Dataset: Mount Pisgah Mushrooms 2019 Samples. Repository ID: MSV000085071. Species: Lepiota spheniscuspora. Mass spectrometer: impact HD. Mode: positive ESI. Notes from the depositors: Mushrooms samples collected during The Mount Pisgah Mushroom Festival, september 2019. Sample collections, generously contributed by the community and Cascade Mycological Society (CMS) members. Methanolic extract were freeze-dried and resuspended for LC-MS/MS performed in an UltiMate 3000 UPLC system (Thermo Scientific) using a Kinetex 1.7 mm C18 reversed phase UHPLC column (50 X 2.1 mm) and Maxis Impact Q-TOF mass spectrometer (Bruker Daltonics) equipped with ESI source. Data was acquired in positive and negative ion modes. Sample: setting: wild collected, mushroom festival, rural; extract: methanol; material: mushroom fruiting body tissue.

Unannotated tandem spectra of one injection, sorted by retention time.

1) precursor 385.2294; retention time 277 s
  95.0572(7)
  106.0459(4)
  109.0708(4)
  127.0083(6)
  129.0455(4)
  130.0549(4)
  143.0609(15)
  145.0766(17)
  147.0949(5)
  155.0633(4)
  157.0776(9)
  159.0939(3)
  171.0956(100)
  172.0973(16)
  183.0986(13)
  185.0787(6)
  185.1116(10)
  211.1266(3)
  212.1318(3)
  365.1535(5)
  383.2909(5)
  385.2350(5)

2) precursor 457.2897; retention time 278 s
  111.0896(8)
  155.0621(9)
  169.0790(6)
  171.0588(10)
  173.0750(20)
  181.0798(8)
  183.0959(12)
  195.0980(12)
  197.1139(7)
  211.0933(8)
  213.1093(6)
  225.1099(8)
  237.1108(8)
  249.1490(8)
  251.1640(100)
  252.1676(24)
  265.1439(9)
  267.1594(9)
  275.1652(10)
  291.1618(10)
  293.1768(37)
  294.1807(10)

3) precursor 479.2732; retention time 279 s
  95.0564(3)
  127.0070(6)
  185.0781(7)
  186.0855(5)
  261.2072(2)
  306.2669(100)
  307.2704(18)
  308.2740(3)
  479.2734(3)

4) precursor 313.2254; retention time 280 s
  81.0382(20)
  83.0556(19)
  95.0555(26)
  109.0730(20)
  125.9989(66)
  127.0065(46)
  135.0920(17)
  149.1095(22)
  155.0628(20)
  155.0827(20)
  156.0686(21)
  157.0780(37)
  165.1056(17)
  170.0517(39)
  183.0958(23)
  185.0772(100)
  186.0833(24)
  195.0984(32)
  197.1115(24)
  209.1135(44)
  229.0705(26)
  251.1634(32)

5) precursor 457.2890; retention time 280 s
  155.0623(8)
  157.0782(6)
  171.0591(13)
  171.0952(7)
  173.0750(16)
  181.0803(5)
  183.0960(11)
  195.0974(9)
  197.0767(7)
  197.1134(6)
  209.1139(6)
  225.1100(5)
  249.1483(6)
  251.1640(100)
  252.1675(22)
  265.1790(8)
  275.1648(10)
  293.1769(43)
  294.1799(10)
  375.2603(8)
  421.2657(5)
  457.2877(6)

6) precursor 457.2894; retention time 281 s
  111.0903(7)
  155.0623(8)
  171.0587(12)
  171.0956(11)
  173.0740(19)
  183.0959(10)
  195.0976(14)
  197.0763(7)
  197.1115(7)
  209.1145(6)
  237.1100(5)
  249.1479(6)
  251.1638(100)
  252.1670(22)
  265.1429(6)
  265.1796(6)
  275.1645(9)
  293.1769(39)
  294.1814(7)
  311.1885(8)
  375.2605(6)
  457.2903(9)

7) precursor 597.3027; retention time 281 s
  81.0375(3)
  95.0556(3)
  98.9548(8)
  109.0742(3)
  123.0908(4)
  133.0759(2)
  135.0932(3)
  149.1091(3)
  154.9874(11)
  163.1258(2)
  173.0002(6)
  261.0212(7)
  263.2239(5)
  317.0494(4)
  319.2503(2)
  335.0641(3)
  337.2628(100)
  338.2662(26)
  339.2692(3)
  595.4153(2)

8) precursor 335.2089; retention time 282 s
  81.0397(9)
  95.0566(4)
  105.0408(16)
  106.0412(4)
  109.0731(6)
  125.0340(7)
  135.0563(7)
  137.0355(33)
  149.0715(4)
  151.0526(9)
  175.1258(5)
  179.1234(6)
  195.0838(4)
  207.1206(5)
  249.1691(4)
  278.0749(4)
  291.2206(5)
  309.2267(7)
  319.2166(16)
  333.1923(100)
  333.2416(4)
  335.2073(92)

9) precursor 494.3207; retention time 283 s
  86.0661(6)
  104.0783(22)
  124.9752(6)
  184.0527(100)
  185.0554(7)
  197.1447(9)
  198.1471(2)
  258.0958(3)
  311.2475(4)
  476.3058(5)
  494.3191(12)

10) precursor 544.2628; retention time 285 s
  95.0572(3)
  109.0743(2)
  120.9389(9)
  176.9700(6)
  189.9661(5)
  194.9833(15)
  207.9800(29)
  263.2235(3)
  337.1944(2)
  337.2636(50)
  338.2668(10)
  377.2580(8)
  439.2154(25)
  440.2191(6)
  455.1810(5)
  457.2274(100)
  458.2291(23)
  459.2323(3)
  473.1922(28)
  474.1969(6)
  542.3616(4)
  544.2622(27)

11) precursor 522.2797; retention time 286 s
  81.0387(5)
  88.0095(11)
  95.0566(9)
  98.9555(14)
  106.0217(5)
  107.0576(3)
  109.0739(6)
  121.0750(3)
  123.0909(4)
  133.0762(3)
  135.0919(3)
  154.9874(15)
  161.1101(4)
  163.1259(3)
  172.9995(18)
  245.2102(5)
  263.2219(11)
  337.2631(100)
  338.2664(28)
  339.2692(3)
  350.2589(12)
  351.2622(3)

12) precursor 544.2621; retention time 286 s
  120.9392(11)
  146.9584(93)
  184.0526(33)
  194.9867(8)
  207.9791(23)
  333.1926(57)
  337.2633(100)
  338.2712(14)
  359.2551(7)
  367.1725(11)
  439.2238(12)
  457.2256(59)
  458.2345(20)
  458.3010(27)
  459.3013(11)
  483.2436(78)
  484.2505(12)
  498.3362(13)
  527.3419(10)
  542.3182(34)
  542.3532(23)
  544.2628(21)

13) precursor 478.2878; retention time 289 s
  81.0390(3)
  95.0560(6)
  98.9553(3)
  109.0739(3)
  121.0745(2)
  123.0906(3)
  147.0932(2)
  154.9869(4)
  172.9994(3)
  216.0443(2)
  263.2218(4)
  306.2669(19)
  307.2701(5)
  337.2629(100)
  338.2663(25)
  339.2684(3)

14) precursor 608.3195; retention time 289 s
  114.0280(13)
  128.0454(5)
  146.0585(4)
  156.0432(10)
  157.0449(2)
  174.0546(100)
  175.0576(9)
  192.0666(6)
  295.1772(2)
  333.1875(3)
  337.2627(20)
  338.2649(5)
  473.1926(5)
  608.3173(2)

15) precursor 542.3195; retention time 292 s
  86.0662(6)
  104.0789(40)
  105.0820(2)
  146.9580(24)
  176.9722(2)
  184.0524(3)
  337.2635(12)
  338.2665(3)
  439.2142(3)
  473.1916(2)
  483.2434(100)
  484.2472(29)
  485.2526(4)
  542.3185(14)

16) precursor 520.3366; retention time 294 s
  86.0662(5)
  104.0789(22)
  124.9736(7)
  184.0527(100)
  185.0567(6)
  337.2637(9)
  502.3238(3)
  518.3149(3)
  520.3345(13)

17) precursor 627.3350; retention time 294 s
  127.0047(1)
  185.0779(2)
  203.0331(8)
  319.2075(2)
  335.1772(18)
  336.1818(2)
  337.2639(2)
  353.1906(8)
  354.2049(2)
  359.1716(4)
  465.2772(18)
  466.2827(4)
  497.3192(2)
  542.0182(2)
  624.0350(18)
  624.4143(2)
  624.4492(2)
  625.0360(5)
  625.3229(2)
  625.4183(2)
  625.4536(3)
  627.3341(100)

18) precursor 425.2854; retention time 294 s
  105.0414(15)
  107.0575(16)
  111.0533(100)
  132.0762(32)
  145.0777(20)
  157.0788(71)
  159.0954(23)
  169.0818(20)
  171.0947(28)
  183.0966(27)
  197.1128(21)
  209.1155(43)
  211.1296(29)
  225.1454(17)
  237.1459(14)
  249.1509(48)
  279.1971(58)
  297.2076(39)
  311.2461(15)
  317.1661(15)
  335.1764(47)
  353.1901(28)

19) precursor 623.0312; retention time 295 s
  287.9361(4)
  289.9328(5)
  331.9417(8)
  351.9507(6)
  353.9477(4)
  393.9633(16)
  395.9587(5)
  413.9695(9)
  415.9655(8)
  455.9823(16)
  475.9904(20)
  477.9854(31)
  540.0034(88)
  541.0085(8)
  558.0131(24)
  623.0312(100)

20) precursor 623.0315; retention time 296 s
  290.9142(4)
  331.9414(6)
  351.9500(8)
  393.9631(17)
  413.9691(10)
  415.9650(12)
  455.9818(15)
  457.9772(5)
  475.9886(17)
  477.9853(30)
  540.0034(83)
  541.0051(10)
  558.0144(24)
  623.0320(100)

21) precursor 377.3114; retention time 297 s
  93.0388(4)
  107.0573(8)
  121.0733(5)
  142.0525(8)
  149.0727(4)
  149.1089(17)
  157.0782(100)
  158.0819(10)
  159.0942(49)
  160.0969(6)
  161.1089(4)
  171.0952(10)
  197.1147(5)
  253.1803(5)
  317.1690(28)
  318.1703(5)
  319.2119(6)
  331.2491(7)
  335.1798(43)
  336.1849(8)
  353.1874(14)
  377.3096(51)

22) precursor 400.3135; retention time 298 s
  145.0428(2)
  159.0916(1)
  175.1267(1)
  185.0747(1)
  187.0919(47)
  188.0937(5)
  188.1234(2)
  199.0896(1)
  200.1289(2)
  213.1085(2)
  214.1426(2)
  228.1576(2)
  241.1805(1)
  242.1736(2)
  258.1345(3)
  283.1908(3)
  296.2840(1)
  354.3066(2)
  382.3008(23)
  383.3081(7)
  384.3168(1)
  400.3134(100)

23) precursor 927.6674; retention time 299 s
  317.1658(12)
  318.1723(3)
  333.1625(3)
  335.1793(90)
  336.1826(15)
  337.1866(2)
  337.2560(3)
  339.1769(2)
  341.1963(12)
  351.1742(2)
  353.1897(100)
  354.1942(23)
  355.1914(3)
  371.2065(5)
  457.2307(3)
  496.3363(3)
  613.4134(3)
  631.4239(24)
  632.4272(11)

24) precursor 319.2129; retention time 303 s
  81.0404(5)
  93.0409(5)
  95.0579(6)
  97.9382(4)
  105.0404(7)
  107.0593(6)
  109.0377(6)
  110.9477(8)
  111.0512(5)
  119.0606(5)
  123.0539(38)
  135.0537(24)
  135.0894(5)
  161.0740(6)
  179.1220(100)
  187.1296(5)
  205.1409(5)
  259.1206(4)
  265.1653(47)
  301.2007(10)
  317.1657(13)
  319.2118(66)

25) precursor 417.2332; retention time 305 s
  81.0397(12)
  93.0407(9)
  95.0571(28)
  98.9550(35)
  105.0414(20)
  109.0731(12)
  119.0592(6)
  121.0735(7)
  122.0691(7)
  133.0768(9)
  135.0909(6)
  147.0924(6)
  149.1080(7)
  151.1244(6)
  154.9874(100)
  161.1103(8)
  163.1252(9)
  175.1265(9)
  245.2106(9)
  263.2229(19)
  264.2262(5)
  377.1937(7)

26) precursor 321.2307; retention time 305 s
  95.0563(3)
  109.0372(9)
  109.0731(2)
  121.0746(2)
  123.0542(46)
  124.0578(4)
  135.0556(6)
  137.0714(4)
  179.1222(100)
  180.1258(10)
  193.1386(3)
  265.1649(31)
  266.1690(4)
  303.2199(4)
  321.2305(34)

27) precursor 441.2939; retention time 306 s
  145.0772(6)
  155.0631(5)
  157.0781(2)
  171.0590(5)
  173.0746(100)
  174.0778(14)
  187.0912(2)
  199.0923(4)
  213.1091(7)
  225.1103(2)
  227.1259(2)
  237.1121(2)
  251.1641(2)
  293.1772(4)
  295.1908(3)
  355.2167(2)
  438.2944(2)
  441.2938(18)

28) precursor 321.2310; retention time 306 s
  95.0563(3)
  107.0579(2)
  109.0373(10)
  109.0732(2)
  123.0543(44)
  124.0579(4)
  135.0558(7)
  137.0713(3)
  149.0723(2)
  179.1222(100)
  180.1254(11)
  193.1390(3)
  265.1651(23)
  266.1685(3)
  303.2193(3)
  321.2307(25)

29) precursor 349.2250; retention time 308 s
  93.0425(3)
  105.0424(5)
  107.0555(3)
  109.0384(4)
  111.0550(3)
  145.0773(3)
  157.0624(3)
  157.0790(4)
  173.0727(17)
  178.1369(4)
  192.1125(3)
  199.0929(5)
  217.0341(3)
  249.1332(5)
  286.2002(3)
  349.2236(100)

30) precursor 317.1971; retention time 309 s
  93.0414(4)
  95.0574(3)
  107.0549(3)
  109.0384(6)
  109.0745(3)
  123.0280(3)
  123.0531(14)
  127.0099(5)
  135.0564(6)
  147.0933(3)
  158.9080(4)
  161.0747(3)
  172.0517(3)
  179.1221(37)
  185.1113(3)
  213.0511(4)
  225.1422(3)
  263.1540(4)
  265.1639(11)
  315.1845(3)
  317.1962(100)

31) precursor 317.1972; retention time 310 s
  107.0558(3)
  109.0380(3)
  119.0592(3)
  123.0538(11)
  131.0621(3)
  133.0781(2)
  135.0571(5)
  137.0710(2)
  143.0618(3)
  161.0693(2)
  179.1229(11)
  185.0763(3)
  186.1180(2)
  191.0753(2)
  192.1186(3)
  265.1638(2)
  317.1974(100)

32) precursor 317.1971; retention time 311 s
  97.0361(5)
  105.0424(7)
  109.0747(5)
  121.0770(7)
  123.0518(11)
  133.0750(5)
  135.0555(5)
  145.0757(8)
  161.1127(5)
  179.1212(14)
  183.0959(8)
  199.1346(8)
  213.1182(5)
  238.0287(5)
  265.1602(5)
  317.1959(100)

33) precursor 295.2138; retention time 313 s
  67.0219(29)
  79.0225(47)
  81.0026(71)
  81.0388(77)
  91.0240(56)
  93.0409(72)
  95.0198(68)
  95.0562(49)
  105.0409(49)
  107.0580(60)
  109.0736(38)
  119.0582(31)
  121.0749(21)
  133.0781(47)
  135.0925(28)
  137.0716(22)
  151.0880(100)
  161.1105(26)
  163.0902(27)
  165.1059(52)
  179.1218(26)
  277.2008(34)

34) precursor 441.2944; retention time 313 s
  152.0831(6)
  170.0961(6)
  171.0957(4)
  173.0751(4)
  177.0665(4)
  183.0962(4)
  208.1511(14)
  236.1479(100)
  237.1507(15)
  251.1632(26)
  252.1669(7)
  254.1595(91)
  255.1626(15)
  264.1421(4)
  265.1444(3)
  282.1544(5)
  293.1769(16)
  294.1794(5)
  300.1686(23)
  376.2742(4)
  377.2723(4)
  421.2968(4)

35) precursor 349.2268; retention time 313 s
  81.0407(8)
  91.0230(3)
  105.0408(4)
  107.0581(3)
  119.0575(3)
  131.0580(4)
  143.0595(4)
  147.0927(4)
  157.0787(9)
  181.0841(8)
  183.0999(5)
  184.1020(3)
  195.0997(4)
  223.1329(5)
  237.1469(17)
  251.1630(7)
  252.1705(28)
  253.1744(4)
  281.1714(4)
  349.2244(100)

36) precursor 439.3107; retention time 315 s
  121.0742(9)
  139.0869(14)
  155.0618(8)
  157.0783(8)
  171.0603(8)
  173.0745(16)
  183.0961(13)
  195.0973(10)
  197.1136(14)
  211.0936(8)
  223.1304(8)
  251.1638(100)
  252.1664(12)
  275.1649(8)
  293.1772(47)
  294.1805(11)
  351.1723(8)
  363.2616(8)
  369.1856(9)
  377.2752(12)
  381.2675(8)
  405.2711(12)

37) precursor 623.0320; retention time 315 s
  269.9214(4)
  289.9312(5)
  311.9354(5)
  317.1964(6)
  331.9431(9)
  351.1745(6)
  351.9534(5)
  353.9435(4)
  369.1878(9)
  393.9633(17)
  395.9615(4)
  413.9704(9)
  415.9637(12)
  455.9829(14)
  457.9787(5)
  475.9903(20)
  477.9834(32)
  540.0035(79)
  541.0039(11)
  558.0140(28)
  559.0198(4)
  623.0318(100)

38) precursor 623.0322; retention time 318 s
  125.9653(4)
  186.1279(9)
  289.9256(5)
  291.9258(5)
  331.9417(9)
  351.9492(5)
  393.9640(15)
  413.9693(11)
  415.9643(8)
  455.9801(15)
  457.9771(5)
  475.9883(21)
  477.9854(22)
  540.0042(88)
  541.0089(9)
  558.0147(27)
  623.0306(100)

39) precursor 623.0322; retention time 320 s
  289.9301(6)
  292.9110(4)
  331.9438(8)
  351.9501(10)
  393.9633(17)
  413.9728(11)
  415.9662(9)
  455.9810(14)
  457.9785(6)
  475.9886(18)
  477.9824(33)
  540.0043(93)
  541.0077(10)
  558.0162(28)
  623.0311(100)

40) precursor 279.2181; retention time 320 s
  67.0214(7)
  79.0226(8)
  81.0394(13)
  93.0391(6)
  95.0566(11)
  105.0432(8)
  107.0576(4)
  117.0431(4)
  121.0029(4)
  121.0742(4)
  129.0435(3)
  133.0772(3)
  135.0906(6)
  137.0684(3)
  145.0765(3)
  149.0000(100)
  149.1104(5)
  150.0038(4)
  161.1100(3)
  177.1116(3)
  233.1162(4)
  249.1135(4)

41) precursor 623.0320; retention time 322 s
  289.9319(5)
  319.2140(5)
  331.2115(8)
  331.9429(7)
  351.9510(6)
  393.9630(12)
  413.9713(9)
  415.9660(8)
  455.9827(16)
  475.9901(14)
  477.9861(27)
  478.9868(4)
  540.0049(76)
  541.0068(8)
  558.0159(22)
  623.0319(100)

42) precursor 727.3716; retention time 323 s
  234.0928(1)
  258.1328(1)
  263.2242(1)
  280.1134(1)
  296.0720(1)
  305.1353(5)
  306.1387(1)
  323.1513(1)
  331.2120(2)
  332.2151(1)
  337.2659(1)
  419.2081(2)
  422.3006(2)
  437.2989(1)
  445.2029(1)
  580.2988(1)
  656.3366(1)
  727.3708(100)

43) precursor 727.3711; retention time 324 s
  234.0942(1)
  258.1344(1)
  280.1148(1)
  305.1344(6)
  306.1389(1)
  419.2116(1)
  420.2130(1)
  445.2054(1)
  656.3355(2)
  727.3710(100)

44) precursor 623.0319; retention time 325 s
  269.9239(6)
  289.9299(5)
  331.9414(6)
  351.9502(5)
  353.9463(4)
  393.9657(17)
  413.9702(8)
  415.9655(10)
  455.9810(12)
  457.2247(6)
  457.9780(7)
  475.9882(14)
  477.9866(29)
  540.0029(80)
  541.0039(10)
  558.0134(24)
  623.0314(100)

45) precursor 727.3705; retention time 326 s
  234.0942(1)
  258.1363(1)
  280.1172(2)
  305.1356(7)
  306.1400(1)
  419.2103(2)
  422.2967(2)
  445.2044(1)
  656.3350(2)
  657.3372(1)
  727.3707(100)

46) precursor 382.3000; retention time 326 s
  79.0240(5)
  81.0389(5)
  93.0403(4)
  95.0569(8)
  103.0269(4)
  105.0419(100)
  106.0450(11)
  107.0568(5)
  109.0734(5)
  120.0524(3)
  121.0740(4)
  122.0696(23)
  133.0758(3)
  148.0518(7)
  163.1256(4)
  190.1020(6)
  204.1188(3)
  218.1349(3)
  232.1544(4)
  243.1925(4)
  261.2050(3)
  382.3040(3)

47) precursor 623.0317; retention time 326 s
  289.9301(6)
  331.9420(9)
  351.9498(7)
  393.9639(16)
  413.9703(10)
  415.9660(9)
  455.9819(13)
  457.9793(5)
  475.9900(17)
  477.9851(30)
  540.0037(88)
  541.0054(7)
  558.0150(27)
  623.0311(100)

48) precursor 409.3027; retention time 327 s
  81.0387(7)
  155.0625(9)
  157.0783(29)
  159.0934(7)
  165.1052(7)
  171.0951(7)
  183.0960(13)
  185.1115(8)
  195.0975(8)
  197.1128(10)
  199.1284(10)
  209.1349(37)
  211.1303(11)
  223.1312(10)
  237.1469(6)
  251.1634(21)
  252.1694(6)
  264.1723(10)
  279.1971(100)
  280.2009(26)
  281.2081(7)
  409.3024(7)

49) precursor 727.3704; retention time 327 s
  120.0551(1)
  234.0944(1)
  258.1369(2)
  279.1969(1)
  280.1153(2)
  293.1954(1)
  295.1442(1)
  301.1267(2)
  303.2170(2)
  305.1363(9)
  305.2366(1)
  331.2120(1)
  388.3057(1)
  419.2045(1)
  420.2115(1)
  422.3005(1)
  423.2998(1)
  513.2360(1)
  656.3275(2)
  657.3370(1)
  725.4905(1)
  727.3703(100)

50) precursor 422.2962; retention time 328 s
  105.0422(2)
  171.0609(3)
  173.0742(12)
  183.0965(1)
  197.1142(2)
  198.0706(1)
  209.1149(1)
  213.1080(1)
  225.1074(1)
  251.1647(1)
  268.1659(1)
  279.1898(2)
  281.1407(1)
  293.1797(2)
  318.2682(2)
  357.2892(2)
  376.2719(1)
  379.2843(1)
  380.2864(2)
  404.2821(2)
  420.2807(2)
  422.2960(100)

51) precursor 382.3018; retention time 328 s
  79.0237(3)
  81.0389(6)
  93.0400(6)
  95.0561(15)
  105.0417(100)
  106.0456(12)
  107.0572(6)
  109.0726(7)
  121.0745(6)
  122.0696(26)
  133.0737(3)
  135.0931(4)
  148.0518(6)
  149.1099(3)
  161.1088(3)
  163.1264(5)
  190.1021(7)
  204.1176(8)
  218.1329(5)
  232.1543(3)
  288.2155(3)
  382.3011(3)

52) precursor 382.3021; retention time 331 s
  81.0383(14)
  93.0411(6)
  95.0551(11)
  103.0271(5)
  105.0412(100)
  106.0456(10)
  107.0580(11)
  121.0746(8)
  122.0700(21)
  123.0902(6)
  127.0092(4)
  135.0922(4)
  145.0786(4)
  148.0523(13)
  163.1279(5)
  173.1114(5)
  177.1428(6)
  190.1013(5)
  204.1200(8)
  209.1133(4)
  218.1350(7)
  321.2323(6)

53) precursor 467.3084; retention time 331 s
  86.0662(3)
  119.0615(2)
  127.0066(7)
  133.0810(2)
  145.0179(2)
  161.1109(3)
  185.1125(2)
  223.1298(4)
  299.2243(5)
  312.1959(4)
  323.1997(2)
  336.2539(3)
  377.3111(4)
  404.2420(3)
  446.3015(3)
  446.3528(4)
  447.2934(3)
  449.2950(3)
  464.3000(6)
  464.3489(3)
  465.2921(12)
  467.3100(100)

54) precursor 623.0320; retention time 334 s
  291.9289(4)
  329.9470(4)
  331.9445(9)
  351.9502(5)
  393.9630(16)
  413.9683(11)
  415.9659(11)
  455.9811(14)
  457.9791(6)
  475.9883(16)
  477.9850(29)
  540.0033(82)
  541.0013(8)
  558.0132(27)
  623.0312(100)

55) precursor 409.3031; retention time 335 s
  81.0392(12)
  87.0496(8)
  105.0416(12)
  145.0768(9)
  155.0635(15)
  157.0780(46)
  159.0949(12)
  171.0962(10)
  183.0959(16)
  185.1113(11)
  197.1135(18)
  199.1283(12)
  209.1130(12)
  211.1304(23)
  213.1458(9)
  223.1314(10)
  225.1460(15)
  251.1618(9)
  277.1821(13)
  279.1964(100)
  280.1992(22)
  409.3028(30)

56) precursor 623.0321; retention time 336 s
  289.9300(6)
  331.9445(9)
  351.9503(6)
  393.9628(19)
  413.9711(10)
  415.9679(10)
  455.9820(16)
  457.9780(5)
  475.9898(15)
  477.9845(33)
  540.0027(81)
  541.0034(8)
  558.0134(25)
  623.0320(100)

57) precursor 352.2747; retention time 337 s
  67.0214(20)
  79.0229(25)
  81.0388(50)
  90.0252(100)
  91.0254(24)
  93.0397(28)
  95.0567(71)
  105.0410(18)
  107.0578(20)
  109.0728(43)
  119.0589(31)
  121.0743(17)
  123.0906(14)
  133.0759(26)
  135.0907(17)
  137.1091(9)
  147.0924(15)
  161.1090(20)
  175.1273(14)
  245.2092(13)
  263.2238(16)
  309.1611(19)

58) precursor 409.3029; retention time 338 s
  131.0593(12)
  135.0925(13)
  143.0615(20)
  155.0617(34)
  157.0780(80)
  158.0825(15)
  159.0943(15)
  169.0797(14)
  171.0957(72)
  183.0957(24)
  197.1152(20)
  209.1122(21)
  211.1294(27)
  225.1484(13)
  235.1294(11)
  237.1456(14)
  249.1486(12)
  251.1641(15)
  279.1974(100)
  280.1992(17)
  391.2927(12)
  409.3044(35)

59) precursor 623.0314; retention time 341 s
  289.9300(4)
  331.9422(8)
  351.9488(8)
  373.9524(4)
  393.9627(16)
  413.9681(10)
  415.9649(10)
  455.9804(15)
  457.9783(6)
  475.9917(17)
  477.9845(28)
  540.0040(86)
  541.0046(8)
  558.0158(25)
  559.0178(4)
  623.0320(100)

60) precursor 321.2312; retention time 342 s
  69.0364(3)
  85.0339(2)
  91.0263(3)
  93.0417(3)
  95.0572(4)
  109.0374(17)
  109.0738(6)
  111.0540(2)
  121.0760(3)
  123.0543(62)
  124.0579(8)
  135.0555(9)
  137.0698(5)
  145.0783(4)
  175.0906(2)
  179.1225(100)
  180.1257(8)
  205.1369(2)
  265.1663(37)
  266.1682(4)
  303.2153(4)
  321.2304(30)

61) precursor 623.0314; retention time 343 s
  287.9340(5)
  331.9410(8)
  351.9501(7)
  353.9439(4)
  393.9640(17)
  413.9678(13)
  415.9634(12)
  455.9822(17)
  457.9819(7)
  475.9874(16)
  477.9831(28)
  540.0031(89)
  541.0052(10)
  558.0128(31)
  623.0306(100)

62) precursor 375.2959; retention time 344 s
  157.0778(35)
  158.0820(14)
  159.0931(11)
  179.0653(13)
  181.0808(15)
  183.0950(15)
  185.1125(12)
  193.0794(17)
  194.0894(11)
  195.0964(35)
  209.1133(54)
  211.1310(17)
  221.1161(18)
  222.1240(20)
  223.1298(24)
  234.1250(14)
  235.1321(45)
  236.1376(15)
  249.1487(55)
  250.1573(80)
  251.1626(48)
  375.2945(100)

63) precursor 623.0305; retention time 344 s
  289.9280(6)
  331.9424(10)
  351.9521(7)
  353.9456(4)
  393.9653(16)
  413.9689(10)
  415.9637(13)
  455.9841(13)
  457.9774(4)
  475.9906(17)
  477.9814(28)
  478.9818(4)
  540.0037(87)
  541.0058(9)
  558.0151(27)
  623.0313(100)
